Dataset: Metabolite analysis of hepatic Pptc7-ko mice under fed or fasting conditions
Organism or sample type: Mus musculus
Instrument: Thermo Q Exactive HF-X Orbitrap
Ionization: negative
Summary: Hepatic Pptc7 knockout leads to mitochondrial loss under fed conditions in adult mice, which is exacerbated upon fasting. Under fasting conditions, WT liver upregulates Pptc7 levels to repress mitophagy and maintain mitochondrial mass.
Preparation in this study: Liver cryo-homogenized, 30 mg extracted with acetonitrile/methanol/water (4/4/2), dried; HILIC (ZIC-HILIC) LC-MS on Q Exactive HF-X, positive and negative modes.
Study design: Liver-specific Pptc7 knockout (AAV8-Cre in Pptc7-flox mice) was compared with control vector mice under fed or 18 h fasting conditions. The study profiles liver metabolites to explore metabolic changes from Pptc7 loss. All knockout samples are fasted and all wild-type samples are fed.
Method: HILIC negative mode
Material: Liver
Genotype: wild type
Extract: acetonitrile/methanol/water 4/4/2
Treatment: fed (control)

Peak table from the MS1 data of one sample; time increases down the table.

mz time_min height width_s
87.008 10.30 1.4e6 2
168.980 10.30 1.1e6 3
261.007 10.30 6.2e5 6
136.006 10.30 2.8e6 5
99.044 10.30 1.6e6 5
173.092 10.30 1.2e6 5
217.979 10.30 1.0e6 4
287.125 10.30 7.4e5 3
272.883 10.31 3.6e6 6
686.099 10.31 3.6e6 3
331.555 10.31 3.0e6 4
245.114 10.31 2.1e6 4
347.075 10.31 1.1e6 4
305.045 10.31 8.4e5 3
683.091 10.31 7.0e5 3
335.902 10.31 6.1e5 26
159.029 10.32 2.4e6 4
265.083 10.32 2.3e6 4
336.898 10.32 2.3e6 28
74.024 10.32 2.0e6 5
237.950 10.32 1.5e6 24
325.077 10.32 1.4e6 4
428.562 10.32 1.3e6 3
292.016 10.32 1.2e6 5
200.053 10.32 8.3e5 5
273.883 10.32 7.9e5 6
350.860 10.32 6.8e5 7
256.919 10.32 5.7e5 4
127.050 10.33 7.3e5 4
239.961 10.33 6.6e5 4
154.017 10.33 5.7e5 4
236.953 10.34 2.0e6 23
295.920 10.35 9.2e5 21
280.028 10.36 7.8e5 7
254.015 10.37 3.1e6 23
166.017 10.37 1.0e6 9
392.907 10.37 1.0e6 15
131.045 10.37 6.6e5 4
331.020 10.37 5.6e5 3
184.028 10.38 4.2e6 4
102.055 10.38 4.2e6 5
262.005 10.38 3.1e6 5
89.036 10.38 1.0e6 4
373.897 10.38 9.0e5 14
246.029 10.38 8.6e5 5
199.069 10.38 7.1e5 4
116.071 10.39 1.5e6 12
288.108 10.39 7.7e5 5
346.125 10.39 6.6e5 4
413.080 10.40 1.3e6 4
469.885 10.40 1.0e6 14
167.931 10.40 9.8e5 13
351.057 10.40 8.8e5 4
156.943 10.40 5.5e5 26
159.065 10.41 6.8e5 6
426.012 10.41 5.5e5 4
125.899 10.42 5.5e5 4
218.010 10.43 6.9e5 6
391.908 10.44 4.5e6 15
410.563 10.44 9.3e5 4
347.103 10.45 2.6e6 4
314.930 10.45 2.5e6 21
134.894 10.45 1.9e6 4
315.927 10.45 1.6e6 21
342.074 10.45 1.2e6 4
267.072 10.45 8.7e5 4
116.034 10.45 8.1e5 7
393.904 10.45 6.1e5 15
140.985 10.45 6.0e5 3
404.104 10.46 3.1e6 10
270.065 10.46 5.4e5 4
212.065 10.47 1.5e6 4
304.027 10.47 1.4e6 4
246.098 10.47 6.1e5 5
154.965 10.48 1.3e6 4
155.946 10.48 7.9e5 27
307.114 10.48 7.1e5 5
209.934 10.48 6.1e5 24
130.956 10.48 5.9e5 31
123.901 10.49 1.5e6 10
91.029 10.49 1.3e6 33
112.051 10.49 1.2e6 9
295.097 10.49 1.2e6 4
152.985 10.49 1.1e6 4
207.014 10.50 3.5e6 5
292.946 10.50 2.5e6 11
363.098 10.50 1.1e6 5
136.032 10.50 9.4e5 4
228.996 10.50 8.9e5 4
99.008 10.50 5.9e5 5
96.975 10.51 1.5e6 30
165.018 10.51 1.1e6 3
288.909 10.51 1.0e6 21
157.011 10.51 7.1e5 4
174.961 10.51 6.0e5 25
263.070 10.51 5.7e5 5
412.824 10.51 5.6e5 10
370.868 10.51 4.6e6 10
233.924 10.51 2.8e6 11
210.931 10.51 2.5e6 24
286.912 10.51 2.2e6 21
234.921 10.51 1.7e6 12
430.835 10.51 1.3e6 10
311.901 10.51 1.1e6 11
293.891 10.51 1.1e6 11
245.077 10.51 1.1e6 4
312.898 10.51 8.7e5 11
294.888 10.51 7.9e5 11
95.979 10.52 5.8e5 32
382.075 10.53 2.7e6 4
372.865 10.53 7.9e5 11
508.812 10.53 6.3e5 10
396.865 10.53 5.4e5 23
371.868 10.54 1.4e6 10
216.944 10.54 8.4e5 8
278.013 10.54 6.3e5 6
76.969 10.54 5.4e5 31
144.066 10.55 2.9e6 4
199.022 10.55 1.1e6 5
201.996 10.55 9.6e5 5
170.045 10.55 8.7e5 4
302.099 10.55 8.3e5 4
271.037 10.55 6.5e5 4
414.546 10.56 1.9e6 3
227.023 10.56 1.1e6 4
275.113 10.56 8.0e5 4
808.119 10.56 7.0e5 4
171.077 10.57 1.9e6 5
433.538 10.57 5.6e5 6
231.098 10.58 1.6e6 4
113.023 10.58 1.6e6 9
335.075 10.58 1.5e6 5
518.100 10.58 1.0e6 3
382.100 10.58 9.6e5 5
337.898 10.58 5.8e5 24
242.051 10.59 2.2e6 4
291.077 10.59 1.5e6 5
457.169 10.59 1.2e6 4
169.007 10.59 1.2e6 5
346.107 10.59 8.0e5 4
150.033 10.59 5.7e5 4
215.032 10.60 1.6e6 4
318.076 10.60 1.1e6 5
222.061 10.60 6.5e5 4
130.050 10.61 1.9e6 3
376.101 10.61 1.1e6 5
260.077 10.61 8.6e5 4
190.015 10.61 7.5e5 4
287.803 10.61 7.1e5 3
143.034 10.61 6.0e5 26
133.013 10.62 5.1e6 5
281.977 10.62 3.0e6 5
580.046 10.62 2.7e6 3
87.008 10.62 2.6e6 6
191.019 10.62 2.2e6 4
270.109 10.62 2.0e6 4
310.102 10.62 1.8e6 4
337.077 10.62 1.7e6 4
168.980 10.62 1.4e6 5
321.049 10.62 7.9e5 4
148.990 10.62 7.3e5 4
207.937 10.62 6.4e5 2
314.065 10.62 5.5e5 4
251.003 10.63 4.1e6 3
195.905 10.63 3.9e6 3
305.045 10.63 2.8e6 4
103.039 10.63 2.4e6 4
75.008 10.63 2.3e6 4
388.045 10.63 2.1e6 2
348.087 10.63 1.6e6 3
328.981 10.63 1.6e6 3
378.097 10.63 1.5e6 3
165.040 10.63 1.3e6 4
636.042 10.63 1.2e6 2
196.902 10.63 9.9e5 3
231.087 10.63 9.7e5 3
347.080 10.63 8.9e5 3
485.102 10.63 8.8e5 2
250.007 10.63 8.5e5 2
88.987 10.63 8.3e5 3
278.528 10.63 7.2e5 2
137.986 10.63 6.8e5 3
399.026 10.63 6.7e5 2
226.119 10.63 5.6e5 5
246.955 10.63 5.5e5 3
85.028 10.64 5.1e6 3
389.516 10.64 5.0e6 2
125.000 10.64 4.4e6 3
280.955 10.64 3.1e6 2
392.565 10.64 2.1e6 3
111.008 10.64 1.9e6 3
166.017 10.64 1.5e6 5
254.981 10.64 1.3e6 3
163.024 10.64 1.1e6 8
605.107 10.64 8.2e5 3
299.017 10.64 8.1e5 2
310.988 10.64 6.4e5 2
418.092 10.64 6.4e5 3
209.030 10.64 6.0e5 3
174.954 10.65 3.4e6 28
